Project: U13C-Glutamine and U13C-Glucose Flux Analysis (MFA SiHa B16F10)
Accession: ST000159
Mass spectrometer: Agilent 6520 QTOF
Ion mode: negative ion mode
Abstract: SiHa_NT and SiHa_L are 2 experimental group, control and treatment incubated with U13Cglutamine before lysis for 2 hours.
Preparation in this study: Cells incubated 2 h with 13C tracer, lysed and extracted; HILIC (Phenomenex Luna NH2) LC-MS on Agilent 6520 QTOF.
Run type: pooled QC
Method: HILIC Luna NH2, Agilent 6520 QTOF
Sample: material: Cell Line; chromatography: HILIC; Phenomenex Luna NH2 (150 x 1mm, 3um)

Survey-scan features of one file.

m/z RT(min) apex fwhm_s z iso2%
345.087 8.22 1.3e3 13 - -
121.028 8.24 2.5e3 27 - -
750.542 8.27 2.8e3 102 - -
772.516 8.27 2.2e3 44 - -
839.557 8.29 3.4e3 68 - -
701.531 8.29 2.7e3 73 - -
263.003 8.30 1.6e3 13 - -
286.975 8.30 1.4e3 22 - -
147.063 8.32 1.3e3 42 - -
746.502 8.34 2.4e3 29 1 -
848.551 8.34 1.7e3 33 - -
401.945 8.34 1.5e3 29 - -
419.955 8.35 2.4e3 49 - -
840.566 8.35 1.8e3 160 1 -
79.957 8.37 1.7e3 21 - -
465.165 8.37 1.5e3 24 - -
131.078 8.37 1.2e3 10 - -
727.544 8.39 1.5e3 80 - -
845.610 8.42 1.3e3 26 - -
624.063 8.44 2.4e3 24 - -
385.085 8.44 1.3e3 29 - -
291.100 8.44 1.2e3 24 - -
521.031 8.45 2.8e3 34 1 -
434.126 8.47 1.4e3 37 - -
272.097 8.47 1.3e3 6 - -
120.039 8.47 1.2e3 21 - -
874.095 8.49 1.7e3 20 1 56
825.547 8.49 1.3e3 51 - -
117.053 8.49 1.3e3 26 - -
749.078 8.50 2.4e3 20 1 -
374.033 8.50 1.6e3 28 - -
168.023 8.50 1.2e3 11 - -
501.047 8.52 2.2e3 20 - -
265.046 8.54 2.1e3 30 - -
134.059 8.54 2.0e3 44 - -
746.515 8.54 1.8e3 32 1 -
777.553 8.57 1.5e3 54 - -
300.114 8.57 1.2e3 13 - -
734.493 8.60 2.1e3 45 - -
194.903 8.62 3.5e3 48 - -
286.975 8.62 1.5e3 15 - -
272.100 8.62 1.3e3 13 - -
401.945 8.62 1.2e3 15 - -
285.044 8.62 1.1e3 23 - -
211.072 8.65 2.0e3 38 - -
824.546 8.69 1.8e3 44 - -
286.099 8.70 2.5e3 82 - -
214.142 8.72 3.6e3 51 1 -
265.146 8.74 3.7e3 164 1 -
726.541 8.74 2.8e3 77 - -
331.118 8.74 1.6e3 9 - -
196.026 8.74 1.4e3 32 - -
177.038 8.75 1.7e3 35 - -
259.096 8.75 1.4e3 13 - -
300.001 8.75 1.2e3 24 - -
850.560 8.77 1.5e3 35 - -
805.611 8.77 1.4e3 51 - -
127.049 8.77 1.4e3 11 - -
353.136 8.77 1.3e3 48 - -
297.071 8.79 3.6e3 20 - -
816.568 8.79 1.2e3 17 - -
299.997 8.80 1.2e3 9 - -
275.102 8.82 1.6e3 25 - -
465.167 8.82 1.2e3 44 - -
245.091 8.84 1.6e3 16 - -
406.159 8.84 1.4e3 5 - -
407.177 8.84 1.3e3 11 - -
800.544 8.85 4.1e3 47 - -
323.142 8.85 3.6e3 17 - -
362.147 8.85 2.1e3 17 - -
259.091 8.87 2.0e3 6 - -
324.041 8.87 1.9e3 25 - -
174.954 8.87 1.1e3 55 - -
318.129 8.89 1.5e3 17 - -
172.058 8.90 1.7e3 15 - -
187.105 8.90 1.2e3 27 - -
776.550 8.94 2.6e3 65 - -
571.495 8.94 1.2e3 42 1 -
801.548 8.95 2.0e3 55 - -
215.036 8.95 1.9e3 11 - -
806.597 8.97 1.2e3 33 - -
778.580 8.97 1.2e3 48 - -
804.605 8.99 2.3e3 70 - -
331.106 9.00 1.4e3 5 - -
221.053 9.05 2.4e3 17 - -
347.091 9.07 1.3e3 21 - -
118.148 9.09 1.2e3 30 - -
242.079 9.10 1.2e3 52 - -
288.067 9.12 1.8e3 29 - -
245.093 9.12 1.7e3 49 - -
816.578 9.14 1.6e3 32 - -
389.123 9.15 1.5e3 20 - -
124.993 9.17 1.8e3 17 - -
388.128 9.17 1.4e3 9 - -
347.087 9.22 1.7e3 18 - -
329.089 9.25 2.2e3 6 - -
208.037 9.27 3.0e3 7 - -
826.559 9.27 1.9e3 74 - -
221.107 9.27 1.6e3 15 - -
327.026 9.29 1.9e3 30 - -
275.106 9.29 1.2e3 6 - -
304.064 9.37 1.3e3 7 - -
330.095 9.39 1.2e3 12 - -
792.563 9.42 2.5e3 62 - -
221.053 9.42 1.8e3 10 - -
816.576 9.44 1.5e3 34 1 -
796.555 9.44 1.4e3 84 - -
372.138 9.44 1.3e3 23 - -
390.128 9.45 1.3e3 26 - -
795.554 9.47 1.5e3 85 - -
263.051 9.50 2.4e3 15 - -
539.137 9.54 3.4e3 49 - -
794.552 9.54 2.9e3 89 - -
134.893 9.55 2.9e3 84 - -
635.209 9.55 1.7e3 95 - -
332.085 9.55 1.6e3 11 - -
756.554 9.55 1.2e3 54 - -
208.039 9.57 3.8e3 31 - -
152.081 9.57 2.2e3 61 - -
127.050 9.60 2.9e3 64 - -
304.061 9.60 1.6e3 35 - -
775.536 9.60 1.5e3 9 - -
148.070 9.62 2.0e3 60 - -
820.566 9.62 1.5e3 90 1 46
114.056 9.64 2.8e3 62 - -
782.565 9.64 2.5e3 81 - -
754.551 9.64 1.3e3 74 - -
146.062 9.65 2.9e3 62 - -
151.076 9.65 2.9e3 70 - -
290.069 9.65 1.4e3 6 - -
810.558 9.65 1.3e3 51 - -
809.570 9.65 1.3e3 80 - -
227.102 9.67 1.1e3 32 - -
781.569 9.70 2.4e3 78 - -
808.567 9.72 2.2e3 79 - -
806.584 9.72 1.7e3 87 - -
210.034 9.74 1.5e3 58 - -
128.036 9.74 1.2e3 23 - -
846.559 9.77 1.2e3 19 - -
255.096 9.79 2.9e3 34 - -
783.569 9.79 1.2e3 85 - -
316.068 9.80 1.4e3 21 - -
297.027 9.80 1.2e3 24 - -
369.239 9.82 1.4e3 54 1 -
339.035 9.85 1.7e3 59 - -
327.031 9.87 2.4e3 34 - -
330.086 9.87 1.9e3 22 - -
343.099 9.87 1.3e3 12 - -
210.931 9.87 1.2e3 19 - -
390.126 9.89 1.6e3 17 - -
290.069 9.89 1.5e3 8 - -
271.151 9.89 1.2e3 22 - -
132.011 9.90 1.3e3 42 - -
216.068 9.92 3.4e3 15 - -
189.036 9.92 1.8e3 26 - -
263.003 9.92 1.2e3 13 - -
263.052 9.94 2.9e3 51 - -
285.101 9.94 2.1e3 11 - -
290.064 9.95 1.4e3 18 - -
326.037 9.95 1.3e3 15 - -
415.168 9.97 1.7e3 26 - -
292.076 9.99 1.2e3 21 - -
215.032 10.00 2.5e3 61 - -
278.113 10.00 2.3e3 32 - -
316.072 10.00 1.3e3 8 - -
519.110 10.00 1.2e3 39 - -
637.208 10.00 1.1e3 39 - -
288.066 10.02 3.3e3 75 - -
330.083 10.02 2.3e3 32 - -
271.153 10.02 1.3e3 24 - -
217.060 10.04 1.3e3 10 - -
248.043 10.07 3.6e3 69 - -
257.923 10.07 1.9e3 35 - -
333.103 10.07 1.5e3 28 - -
368.246 10.07 1.2e3 49 - -
276.049 10.09 2.3e3 45 - -
218.099 10.09 1.7e3 20 - -
502.238 10.09 1.2e3 54 - -
332.072 10.10 2.9e3 15 - -
372.135 10.10 2.2e3 56 - -
776.907 10.10 1.9e3 16 2 -
346.091 10.10 1.6e3 32 - -
502.245 10.10 1.3e3 30 - -
223.047 10.10 1.3e3 34 - -
262.058 10.10 1.2e3 20 - -
390.130 10.12 1.7e3 32 - -
210.932 10.12 1.4e3 12 - -
373.124 10.12 1.4e3 18 - -
365.030 10.12 1.4e3 48 - -
314.904 10.12 1.3e3 23 - -
331.921 10.12 1.2e3 11 - -
775.905 10.14 2.0e3 19 2 -
316.066 10.14 1.8e3 15 - -
347.089 10.15 3.1e3 43 - -
263.054 10.15 2.9e3 20 - -
221.052 10.15 2.6e3 32 - -
389.123 10.15 2.5e3 59 - -
276.931 10.15 1.2e3 23 - -
312.907 10.17 2.8e3 28 1 -
328.150 10.17 2.5e3 31 - -
